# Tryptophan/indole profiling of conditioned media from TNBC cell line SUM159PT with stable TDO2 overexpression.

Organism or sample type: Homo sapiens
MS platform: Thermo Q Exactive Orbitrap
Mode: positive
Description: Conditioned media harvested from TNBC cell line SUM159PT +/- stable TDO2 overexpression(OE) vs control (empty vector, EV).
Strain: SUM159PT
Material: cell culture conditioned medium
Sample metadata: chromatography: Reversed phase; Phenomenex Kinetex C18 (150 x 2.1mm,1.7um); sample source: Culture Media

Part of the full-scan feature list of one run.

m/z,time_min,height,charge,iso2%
236.998,0.84,1.6e4,-,-
219.134,0.84,1.9e5,-,-
251.100,0.84,1.4e5,-,-
100.510,0.84,8.6e4,-,-
130.602,0.84,4.6e4,-,-
145.134,0.84,4.4e4,-,-
606.919,0.84,3.7e4,-,-
83.039,0.84,2.8e4,-,-
173.117,0.84,1.7e4,-,-
183.138,0.84,1.3e4,-,-
205.118,0.85,2.7e5,-,-
277.175,0.85,2.6e5,-,-
139.092,0.85,1.2e5,-,-
242.015,0.85,8.4e4,-,-
143.081,0.85,7.1e4,-,-
179.093,0.85,5.7e4,-,-
168.077,0.85,3.5e4,-,-
288.948,0.85,3.5e4,-,-
153.091,0.85,2.9e4,-,-
233.106,0.85,2.7e4,-,-
151.075,0.85,2.3e4,-,-
120.981,0.85,2.3e4,-,-
180.159,0.85,2.0e4,-,-
206.048,0.86,4.3e5,-,-
88.023,0.86,2.8e5,-,-
277.102,0.86,1.4e5,-,-
174.087,0.86,1.3e5,-,-
267.064,0.86,1.0e5,-,-
128.019,0.86,8.1e4,-,-
122.019,0.86,4.5e4,-,-
116.966,0.86,4.3e4,-,-
269.079,0.86,4.2e4,-,-
334.124,0.86,3.9e4,-,-
102.970,0.86,3.8e4,-,-
87.004,0.86,3.7e4,-,-
110.009,0.86,3.2e4,-,-
132.004,0.86,3.1e4,-,-
116.002,0.86,3.1e4,-,-
186.981,0.86,2.8e4,-,-
116.972,0.86,2.5e4,-,-
181.988,0.86,2.5e4,-,-
138.995,0.86,2.3e4,-,-
71.029,0.86,2.0e4,-,-
160.133,0.87,5.0e5,-,-
167.093,0.87,4.2e5,-,-
194.048,0.87,3.2e5,-,-
141.066,0.87,2.1e5,-,-
176.037,0.87,1.7e5,-,-
268.103,0.87,1.0e5,-,-
77.999,0.87,4.4e4,-,-
216.030,0.87,3.4e4,-,-
91.050,0.87,2.1e4,-,-
97.065,0.87,1.8e4,-,-
129.091,0.87,1.8e4,-,-
156.102,0.87,5.0e5,-,-
79.519,0.87,2.2e4,-,-
139.963,0.87,2.1e4,-,-
111.080,0.87,1.8e4,-,-
214.014,0.88,4.9e5,-,-
146.092,0.88,3.6e5,-,-
248.113,0.88,2.3e5,-,-
191.048,0.88,2.1e5,-,-
140.068,0.88,1.2e5,-,-
203.102,0.88,4.3e5,-,-
267.058,0.88,2.2e5,-,-
286.139,0.89,5.3e5,-,-
131.047,0.89,5.1e5,-,-
221.059,0.89,4.6e5,-,-
144.605,0.89,4.3e5,-,-
138.043,0.89,3.9e5,-,-
168.065,0.89,3.8e5,-,-
313.051,0.89,3.8e5,-,-
124.039,0.89,3.6e5,-,-
203.139,0.89,3.4e5,-,-
286.150,0.89,3.2e5,-,-
230.113,0.89,2.8e5,-,-
267.046,0.89,2.6e5,-,-
250.134,0.89,2.6e5,-,-
113.034,0.89,2.1e5,-,-
219.097,0.89,1.9e5,-,-
144.102,0.89,1.9e5,-,-
273.107,0.89,1.8e5,-,-
209.055,0.89,1.8e5,-,-
178.086,0.89,1.7e5,-,-
280.048,0.89,1.6e5,-,-
128.071,0.89,1.6e5,-,-
134.081,0.89,1.5e5,-,-
88.112,0.89,1.4e5,-,-
233.113,0.89,1.3e5,-,-
172.133,0.89,1.1e5,-,-
264.053,0.89,1.0e5,-,-
99.044,0.89,9.7e4,-,-
224.128,0.89,9.4e4,-,-
100.024,0.89,8.8e4,-,-
211.119,0.89,7.9e4,-,-
258.108,0.89,5.3e5,-,-
158.045,0.89,4.9e5,-,-
251.069,0.89,4.8e5,-,-
178.053,0.89,4.6e5,-,-
227.102,0.89,4.6e5,-,-
129.018,0.89,4.2e5,-,-
205.118,0.89,4.2e5,-,-
311.123,0.89,3.9e5,-,-
256.130,0.89,3.9e5,-,-
322.076,0.89,3.9e5,-,-
288.202,0.89,3.8e5,-,-
212.004,0.89,3.8e5,-,-
85.048,0.89,3.8e5,-,-
262.128,0.89,3.7e5,-,-
271.000,0.89,3.6e5,-,-
229.974,0.89,3.3e5,-,-
160.043,0.89,3.3e5,-,-
158.092,0.89,3.3e5,-,-
74.096,0.89,3.1e5,-,-
244.128,0.89,3.0e5,-,-
175.024,0.89,2.9e5,-,-
400.029,0.89,2.8e5,-,-
88.039,0.89,2.8e5,-,-
230.102,0.89,2.8e5,-,-
247.139,0.89,2.8e5,-,-
245.113,0.89,2.8e5,-,-
319.139,0.89,2.8e5,-,-
86.096,0.89,2.7e5,-,-
213.123,0.89,2.7e5,-,-
134.534,0.89,2.4e5,-,-
354.029,0.89,2.3e5,-,-
139.002,0.89,2.0e5,-,-
260.196,0.89,1.9e5,-,-
219.079,0.89,1.9e5,-,-
250.037,0.89,1.8e5,-,-
145.134,0.89,1.7e5,-,-
99.055,0.89,1.7e5,-,-
344.133,0.89,1.7e5,-,-
245.149,0.89,1.6e5,-,-
132.065,0.89,1.5e5,-,-
335.977,0.89,1.4e5,-,-
248.149,0.89,1.3e5,-,-
142.086,0.89,1.2e5,-,-
262.050,0.89,1.2e5,-,-
162.112,0.89,1.1e5,-,-
160.108,0.89,1.0e5,-,-
188.023,0.89,9.6e4,-,-
144.065,0.89,9.5e4,-,-
85.028,0.89,9.2e4,-,-
168.101,0.89,8.6e4,-,-
264.045,0.89,8.5e4,-,-
129.052,0.89,7.0e4,-,-
475.051,0.89,6.9e4,-,-
330.072,0.89,6.5e4,-,-
128.986,0.89,6.3e4,-,-
233.149,0.90,5.6e5,-,-
121.065,0.90,4.7e5,-,-
159.028,0.90,4.5e5,-,-
81.520,0.90,4.4e5,-,-
91.054,0.90,3.9e5,-,-
95.049,0.90,3.8e5,-,-
275.008,0.90,3.7e5,-,-
261.660,0.90,3.3e5,2,-
363.024,0.90,3.1e5,-,-
242.997,0.90,2.8e5,-,-
281.074,0.90,2.6e5,-,-
183.078,0.90,2.4e5,-,-
130.526,0.90,2.2e5,-,-
131.081,0.90,2.1e5,-,-
111.531,0.90,2.0e5,-,-
318.998,0.90,2.0e5,-,-
334.975,0.90,1.9e5,-,-
106.023,0.90,1.8e5,-,-
334.070,0.90,1.6e5,-,-
255.028,0.90,1.6e5,-,-
114.055,0.90,1.5e5,-,-
174.991,0.90,1.4e5,-,-
133.515,0.90,1.4e5,-,-
260.972,0.90,1.4e5,-,-
420.179,0.90,1.4e5,-,-
120.536,0.90,1.3e5,-,-
126.536,0.90,1.2e5,-,-
155.974,0.90,1.2e5,-,-
216.050,0.90,1.2e5,-,-
287.979,0.90,1.2e5,-,-
193.058,0.90,1.2e5,-,-
241.154,0.90,1.2e5,-,-
195.061,0.90,1.1e5,-,-
211.038,0.90,1.0e5,-,-
100.039,0.90,1.0e5,-,-
155.028,0.90,1.0e5,-,-
170.012,0.90,1.0e5,-,-
185.985,0.90,1.0e5,-,-
107.049,0.90,9.6e4,-,-
236.998,0.90,9.3e4,-,-
229.011,0.90,8.3e4,-,-
98.071,0.90,8.0e4,-,-
227.011,0.90,7.6e4,-,-
242.982,0.90,7.6e4,-,-
193.029,0.90,7.5e4,-,-
223.039,0.90,6.9e4,-,-
200.040,0.90,6.9e4,-,-
143.539,0.90,6.8e4,-,-
94.515,0.90,6.6e4,-,-
87.055,0.90,6.1e4,-,-
193.001,0.90,6.0e4,-,-
241.980,0.90,5.0e4,-,-
374.105,0.90,4.2e5,-,-
115.028,0.90,3.3e5,-,-
159.969,0.90,2.1e5,-,-
246.055,0.90,1.9e5,-,-
170.976,0.90,1.6e5,-,-
174.034,0.90,1.5e5,-,-
202.029,0.90,1.4e5,-,-
156.023,0.90,1.3e5,-,-
103.520,0.90,1.1e5,-,-
174.014,0.90,1.1e5,-,-
202.987,0.90,7.6e4,-,-
138.066,0.91,3.5e5,-,-
174.124,0.91,3.3e5,-,-
87.044,0.91,2.9e5,-,-
180.077,0.91,2.8e5,-,-
135.003,0.91,2.6e5,-,-
232.129,0.91,2.0e5,-,-
199.084,0.91,1.0e5,-,-
212.053,0.91,1.0e5,-,-
107.040,0.91,8.9e4,-,-
220.069,0.91,6.5e4,-,-
205.050,0.92,2.7e5,-,-
159.149,0.92,1.2e5,-,-
102.535,0.92,8.4e4,-,-
203.052,0.92,8.1e4,-,-
181.053,0.92,1.5e5,-,-
110.521,0.92,1.1e5,-,-
89.071,0.92,5.0e4,-,-
283.069,0.92,3.9e4,-,-
151.096,0.92,3.4e4,-,-
151.112,0.92,2.6e4,-,-
285.970,0.92,2.1e4,-,-
79.018,0.93,5.2e5,-,-
354.078,0.93,4.3e5,1,7
75.055,0.93,3.5e5,-,-
88.023,0.93,2.7e5,-,-
128.951,0.93,2.3e5,-,-
84.056,0.93,1.0e5,-,-
191.055,0.93,9.9e4,-,-
117.066,0.93,8.5e4,-,-
376.060,0.93,6.8e4,-,-
80.948,0.93,6.5e4,-,-
143.034,0.93,5.4e4,-,-
172.018,0.93,4.7e4,-,-
103.086,0.93,4.6e4,-,-
111.092,0.93,4.0e4,-,-
140.962,0.93,2.7e4,-,-
171.959,0.93,2.3e4,-,-
158.081,0.93,1.8e5,-,-
221.092,0.93,5.3e4,-,-
112.062,0.93,3.6e4,-,-
144.023,0.93,3.0e4,-,-
151.075,0.93,2.4e4,-,-
171.005,0.93,1.9e4,-,-
120.023,0.94,2.7e5,-,-
129.102,0.94,7.8e4,-,-
174.149,0.95,4.8e5,1,-
69.070,0.95,1.9e5,-,-
170.092,0.95,1.7e5,-,-
172.977,0.95,7.3e4,-,-
201.032,0.95,6.5e4,-,-
141.051,0.95,3.3e4,-,-
151.937,0.95,3.3e4,-,-
157.085,0.95,3.2e4,-,-
170.961,0.95,2.8e4,-,-
72.937,0.95,2.7e4,-,-
193.930,0.95,2.6e4,-,-
156.984,0.95,2.2e4,-,-
211.169,0.95,2.1e4,-,-
85.076,0.95,4.6e5,-,-
172.956,0.95,4.2e5,-,-
174.124,0.95,3.3e5,-,-
139.050,0.95,1.9e5,-,-
194.117,0.95,1.5e5,-,-
249.053,0.95,1.3e5,-,-
200.972,0.95,1.1e5,-,-
174.953,0.95,1.1e5,-,-
264.101,0.95,1.1e5,-,-
210.043,0.95,1.0e5,-,-
196.097,0.95,9.9e4,-,-
176.092,0.95,7.3e4,-,-
142.948,0.95,5.9e4,-,-
383.695,0.95,5.1e4,-,-
119.081,0.95,5.0e4,-,-
301.140,0.95,4.2e4,-,-
324.216,0.95,3.7e4,-,-
153.993,0.95,3.6e4,-,-
164.067,0.95,3.1e4,-,-
156.966,0.95,3.1e4,-,-
133.927,0.95,2.9e4,-,-
288.948,0.95,2.9e4,-,-
138.054,0.95,2.9e4,-,-
198.971,0.95,2.8e4,-,-
140.995,0.95,2.6e4,-,-
217.104,0.95,2.5e4,-,-
183.138,0.95,2.5e4,-,-
90.091,0.95,2.4e4,-,-
210.024,0.95,2.4e4,-,-
227.200,0.95,2.3e4,-,-
144.043,0.95,2.2e4,-,-
168.016,0.95,2.2e4,-,-
310.021,0.95,2.1e4,-,-
167.963,0.95,2.1e4,-,-
122.060,0.95,2.0e4,-,-
262.037,0.96,3.8e5,1,-
162.998,0.96,3.4e5,-,-
122.547,0.96,3.0e5,-,-
198.007,0.96,2.3e5,-,-
140.068,0.96,1.2e5,-,-
255.006,0.96,1.1e5,-,-
100.112,0.96,9.1e4,-,-
131.529,0.96,7.3e4,-,-
207.008,0.96,5.5e4,-,-
284.019,0.96,5.4e4,-,-
94.065,0.96,5.3e4,-,-
179.013,0.96,4.2e4,-,-
121.966,0.96,3.3e4,-,-
215.979,0.96,3.2e4,-,-
139.075,0.96,3.1e4,-,-
123.049,0.96,2.9e4,-,-
188.997,0.96,2.9e4,-,-
129.979,0.96,2.5e4,-,-
122.071,0.96,2.0e4,-,-
233.113,0.97,2.8e5,-,-
247.128,0.97,2.2e5,-,-
229.118,0.97,1.4e5,-,-
111.055,0.97,4.0e4,-,-
140.534,0.97,3.1e4,-,-
182.962,0.97,1.6e4,-,-
104.070,0.97,2.6e5,-,-
131.534,0.97,3.7e4,-,-
294.154,0.98,3.5e5,1,-
263.105,0.98,1.4e5,-,-
276.144,0.98,9.8e4,-,-
111.519,0.98,4.9e4,-,-
97.040,0.98,2.8e4,-,-
157.122,0.98,2.2e4,-,-
201.086,0.98,1.6e5,-,-
261.144,0.98,1.4e5,-,-
139.963,0.98,3.5e4,-,-
91.024,0.98,2.9e4,-,-
99.092,0.98,2.3e4,-,-
89.507,0.99,5.4e5,-,-
154.084,0.99,3.7e5,-,-
176.065,0.99,2.2e5,-,-
110.522,0.99,1.4e5,-,-
163.042,0.99,1.1e5,-,-
403.229,0.99,1.1e5,-,-
294.057,0.99,9.5e4,-,-
232.026,0.99,8.8e4,-,-
477.103,0.99,8.3e4,-,-
75.031,0.99,8.3e4,-,-
257.080,0.99,7.6e4,-,-
73.028,0.99,6.7e4,-,-
73.065,0.99,6.5e4,-,-
92.522,0.99,6.0e4,-,-
216.054,0.99,5.6e4,-,-
138.995,0.99,5.2e4,-,-
164.136,0.99,4.9e4,-,-
234.956,0.99,4.9e4,-,-
320.091,0.99,4.7e4,-,-
283.001,0.99,4.3e4,-,-
88.509,0.99,4.3e4,-,-
153.127,0.99,4.2e4,-,-
201.123,0.99,4.0e4,-,-
128.118,0.99,3.9e4,-,-
236.930,0.99,3.6e4,-,-
82.022,0.99,3.6e4,-,-
195.138,0.99,3.5e4,-,-
97.028,0.99,3.1e4,-,-
195.968,0.99,2.5e4,-,-
185.153,0.99,2.5e4,-,-
234.169,0.99,2.4e4,-,-
79.519,0.99,2.3e4,-,-
98.955,0.99,2.0e4,-,-
151.061,1.00,3.4e5,-,-
70.013,1.00,2.6e5,-,-
87.093,1.00,2.1e5,-,-
173.128,1.00,1.1e5,-,-
213.983,1.00,9.5e4,-,-
172.133,1.00,9.4e4,-,-
73.532,1.00,9.2e4,-,-
370.200,1.00,6.2e4,-,-
127.075,1.00,5.2e4,-,-
100.087,1.00,4.0e4,-,-
127.086,1.00,3.3e4,-,-
189.959,1.00,3.2e4,-,-
112.087,1.00,2.8e4,-,-
172.152,1.00,2.8e4,-,-
176.037,1.00,2.1e5,-,-
140.082,1.00,8.1e4,-,-
72.044,1.00,4.2e4,-,-
139.112,1.00,4.0e4,-,-
68.993,1.00,3.5e4,-,-
91.505,1.00,2.6e4,-,-
116.082,1.00,2.5e4,-,-
127.112,1.00,2.2e4,-,-
97.969,1.00,2.1e4,-,-
